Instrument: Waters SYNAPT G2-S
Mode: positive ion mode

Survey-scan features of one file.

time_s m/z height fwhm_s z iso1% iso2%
726 504.209 2.5e2 2 - - -
726 909.716 2.5e2 3 - - -
726 672.411 2.5e2 2 - - -
726 496.423 2.3e2 8 - - -
726 415.321 5.0e2 9 - - -
726 631.567 4.8e2 5 - - -
726 205.087 2.9e2 7 - - -
726 366.283 2.4e2 4 - - -
726 372.348 2.2e2 5 - - -
728 606.547 4.3e2 7 - - -
728 495.386 2.5e2 3 - - -
728 279.233 3.4e2 5 - - -
728 364.314 3.1e2 10 - - -
728 663.336 2.7e2 10 - - -
728 622.793 5.4e2 8 - - -
728 170.129 4.8e2 7 - - -
728 187.145 2.5e2 5 - - -
729 804.479 4.4e2 3 - - -
729 408.340 3.2e2 8 - - -
729 399.357 2.9e2 7 - - -
729 385.065 2.9e2 4 - - -
729 1035.401 4.4e2 5 - - -
729 605.609 4.3e2 7 - - -
729 268.262 3.9e2 4 - - -
729 417.333 2.5e2 2 - - -
729 445.293 2.5e2 1 - - -
729 664.461 2.3e2 4 - - -
729 279.230 3.6e2 6 - - -
729 364.317 3.3e2 2 - - -
729 319.225 3.1e2 3 - - -
729 325.213 4.2e2 13 - - -
729 383.187 3.6e2 1 - - -
729 151.039 3.4e2 6 - - -
729 441.300 3.0e2 8 - - -
729 194.119 2.5e2 2 - - -
729 409.286 2.3e2 6 - - -
730 790.567 4.9e2 2 1 57 -
730 547.233 4.4e2 2 - - -
730 343.296 3.3e2 13 - - -
730 425.371 3.3e2 3 - - -
730 524.307 3.0e2 5 - - -
730 607.556 2.7e2 1 - - -
730 413.289 3.2e2 2 - - -
730 595.322 2.8e2 2 - - -
730 604.612 4.1e2 1 - - -
730 452.392 3.4e2 2 - - -
730 366.141 3.0e2 4 - - -
730 445.292 2.9e2 6 - - -
730 281.248 2.5e2 5 - - -
730 391.321 2.5e2 2 - - -
731 133.065 4.3e2 2 - - -
731 517.366 3.5e2 2 - - -
731 230.088 2.5e2 4 - - -
731 1035.372 4.0e2 1 1 64 -
731 427.305 4.7e2 4 - - -
731 511.188 2.6e2 3 - - -
731 551.295 5.3e2 4 - - -
731 804.480 4.1e2 3 - - -
731 391.341 2.9e2 3 - - -
731 386.296 2.4e2 3 - - -
732 421.237 4.2e2 3 - - -
732 399.327 3.9e2 3 - - -
732 1035.399 3.4e2 2 - - -
732 664.455 2.5e2 2 - - -
732 433.332 2.2e2 6 - - -
732 1131.784 4.3e2 3 - - -
732 294.240 3.5e2 3 - - -
732 955.733 3.3e2 5 - - -
732 618.617 3.2e2 14 - - -
732 383.280 2.9e2 1 - - -
732 457.292 2.8e2 3 - - -
732 551.288 4.1e2 5 - - -
732 583.330 2.8e2 2 - - -
732 568.329 2.5e2 12 - - -
732 644.488 2.3e2 2 - - -
732 929.730 3.5e2 3 - - -
732 954.738 3.0e2 1 - - -
732 369.351 2.4e2 8 - - -
732 59.060 2.2e2 5 - - -
732 911.728 3.8e2 1 - - -
732 377.326 3.4e2 6 - - -
732 771.606 2.7e2 3 - - -
732 285.242 2.5e2 6 - - -
732 195.123 2.3e2 3 - - -
733 849.516 4.9e2 2 - - -
733 204.087 3.3e2 4 - - -
733 731.433 2.7e2 10 - - -
733 761.465 2.7e2 2 - - -
733 403.318 2.6e2 4 - - -
733 630.618 5.3e2 8 - - -
733 336.130 4.9e2 5 - - -
733 600.464 3.8e2 4 - - -
733 341.092 3.3e2 4 - - -
733 187.144 3.1e2 2 - - -
733 345.243 2.9e2 2 - - -
733 894.553 2.3e2 3 - - -
733 805.492 3.5e2 4 - - -
733 928.696 2.5e2 3 - - -
733 943.724 2.5e2 2 - - -
733 561.398 2.4e2 9 - - -
